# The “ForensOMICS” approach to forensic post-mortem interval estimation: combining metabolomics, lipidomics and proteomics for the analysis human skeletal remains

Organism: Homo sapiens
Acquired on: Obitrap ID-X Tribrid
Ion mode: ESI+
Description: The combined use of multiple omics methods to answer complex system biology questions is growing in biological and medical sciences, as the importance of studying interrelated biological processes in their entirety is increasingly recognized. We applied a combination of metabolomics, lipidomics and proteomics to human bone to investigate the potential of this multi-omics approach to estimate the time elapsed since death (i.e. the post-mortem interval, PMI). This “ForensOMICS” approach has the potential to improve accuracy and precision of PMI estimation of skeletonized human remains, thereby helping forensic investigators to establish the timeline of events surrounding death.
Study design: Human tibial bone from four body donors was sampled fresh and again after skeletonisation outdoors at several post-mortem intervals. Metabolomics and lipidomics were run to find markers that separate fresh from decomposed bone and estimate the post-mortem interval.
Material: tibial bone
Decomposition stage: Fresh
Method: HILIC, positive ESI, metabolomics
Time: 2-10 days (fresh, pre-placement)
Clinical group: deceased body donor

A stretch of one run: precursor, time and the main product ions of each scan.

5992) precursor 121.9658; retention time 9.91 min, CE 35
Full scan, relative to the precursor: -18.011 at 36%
strong (>30%): 96.0246 93.0569

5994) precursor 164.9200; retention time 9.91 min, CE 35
strong (>30%): 101.0702 90.1257 85.9231 53.0265 50.0712

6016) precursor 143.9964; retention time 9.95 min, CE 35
strong (>30%): 133.9252 98.0959 93.2620 71.4369 66.6790 65.4632 62.2249 61.9901 58.1674 57.6418 57.4530 54.3789

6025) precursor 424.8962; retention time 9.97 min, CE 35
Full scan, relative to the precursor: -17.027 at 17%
strong (>30%): 288.9213 286.1180 239.1471 220.9338 213.2140 103.0127 96.8748 90.9762 71.9660

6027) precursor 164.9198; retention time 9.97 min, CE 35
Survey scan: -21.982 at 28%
strong (>30%): 164.9194 140.2132 121.9928 108.2724 104.8066 53.2068

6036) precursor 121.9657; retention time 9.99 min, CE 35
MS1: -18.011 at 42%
strong (>30%): 93.0569 80.0491 78.0718 52.0018

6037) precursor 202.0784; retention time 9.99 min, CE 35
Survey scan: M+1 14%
strong (>30%): 202.0768
weak (<5%): 180.1658 167.0777 108.9419 89.0619

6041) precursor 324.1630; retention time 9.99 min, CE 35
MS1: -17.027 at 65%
strong (>30%): 324.1629
medium (5-30%): 187.8387 169.8766 160.9726 144.0414 108.9146 108.8531

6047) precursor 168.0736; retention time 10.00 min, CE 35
strong (>30%): 107.3299 102.9696 84.9592 67.7193 66.7849 60.0117 57.1762 51.3299

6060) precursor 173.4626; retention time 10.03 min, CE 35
strong (>30%): 173.4651
medium (5-30%): 168.3437 109.2069 95.2196 91.3841 80.6416 50.4264

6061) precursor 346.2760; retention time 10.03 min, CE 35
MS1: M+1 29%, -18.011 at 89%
strong (>30%): 304.2291 117.0723 93.0360 75.0257
medium (5-30%): 286.2204 150.8333 98.0805 90.9762 69.9530

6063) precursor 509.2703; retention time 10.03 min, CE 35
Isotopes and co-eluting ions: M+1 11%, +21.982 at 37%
strong (>30%): 509.2699 339.2020 248.9299 242.1490 237.2622 171.0752 117.9757
medium (5-30%): 304.2335 279.7928 82.0503 70.0649

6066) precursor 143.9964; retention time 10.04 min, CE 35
strong (>30%): 134.1831 116.9712 92.1451 82.4909 81.2462 72.4023 70.7370 68.2292 63.2943 55.4173 55.2574 54.2786 53.1541 50.8139

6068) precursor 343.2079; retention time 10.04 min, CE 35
strong (>30%): 343.2086 329.7421 235.2010 225.2543 122.0782 70.0647

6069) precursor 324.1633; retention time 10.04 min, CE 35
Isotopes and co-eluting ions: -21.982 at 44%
strong (>30%): 324.1624 282.1964 246.9390 125.1599 115.0749 110.0734 109.0472 89.9249 59.9764

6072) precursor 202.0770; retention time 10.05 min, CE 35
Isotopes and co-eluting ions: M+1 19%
strong (>30%): 202.0769
medium (5-30%): 173.4612 147.3740 147.3653 147.3538 147.3463
weak (<5%): 194.5071 147.3364 138.7485 103.5056 93.8438

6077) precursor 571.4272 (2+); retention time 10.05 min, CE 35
strong (>30%): 906.3605 737.8386 643.7387 532.8169 434.3475 351.7297 256.9221 173.4639 147.3790 147.3699 147.3605 147.3528 147.3433 133.0853

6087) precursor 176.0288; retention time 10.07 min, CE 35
strong (>30%): 176.0288 156.0092 118.0853 62.9256 58.0648

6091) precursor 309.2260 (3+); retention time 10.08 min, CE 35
strong (>30%): 534.9976 485.8770 315.7947 295.5088 175.8955 173.4588
medium (5-30%): 206.6314 191.5630 184.0513 177.6565 175.2966 155.9980 103.2060 101.0016

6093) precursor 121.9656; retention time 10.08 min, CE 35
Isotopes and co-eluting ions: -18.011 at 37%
strong (>30%): 93.0566 53.0593

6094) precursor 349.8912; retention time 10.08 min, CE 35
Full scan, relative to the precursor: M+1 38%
strong (>30%): 173.4592 147.3614 147.3540 147.3441 90.9761 69.3932
medium (5-30%): 147.3712 147.3352 109.0974 101.4671 93.2363 71.5974 70.7554 64.7442

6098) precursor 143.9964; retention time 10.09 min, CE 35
strong (>30%): 110.2536 103.5947 98.0961 91.8066 87.1237 85.1721 69.7068 57.3445

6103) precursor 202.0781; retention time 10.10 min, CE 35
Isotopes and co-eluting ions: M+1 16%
strong (>30%): 202.0767
medium (5-30%): 173.4653 173.4565
weak (<5%): 148.0488 61.0421 53.8089

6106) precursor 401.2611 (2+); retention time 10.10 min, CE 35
strong (>30%): 734.5041 663.5238 559.3179 488.7831 363.4785 334.7851 297.4773 173.4638 173.4564 147.3840 147.3746 147.3645 147.3560 147.3446

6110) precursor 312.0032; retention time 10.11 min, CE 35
strong (>30%): 176.0288 173.4593
medium (5-30%): 181.8844 170.5103 146.8027 92.8831 91.8448 84.6127 81.2195 74.3998 73.6670 63.5302

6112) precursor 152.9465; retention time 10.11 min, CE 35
strong (>30%): 147.3836 147.3745 147.3645 147.3541 147.3463 147.3356 145.0064 131.6783 127.6283 124.9755 118.5351 95.0600 76.1584 55.4131

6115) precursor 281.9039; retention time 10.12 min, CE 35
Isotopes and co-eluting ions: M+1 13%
strong (>30%): 259.1502 138.0937 90.9763 78.0971 78.0272

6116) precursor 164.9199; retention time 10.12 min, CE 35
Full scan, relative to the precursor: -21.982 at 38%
strong (>30%): 125.9927 66.0900 61.0551 59.0543

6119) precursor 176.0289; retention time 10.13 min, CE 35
strong (>30%): 176.0286 118.0855 83.8908 80.9459 58.0648 55.0474
medium (5-30%): 112.0927 64.9502

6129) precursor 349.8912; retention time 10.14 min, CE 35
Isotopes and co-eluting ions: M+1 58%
strong (>30%): 315.2847 261.7397 255.7762 90.9761 87.0412
medium (5-30%): 62.0365
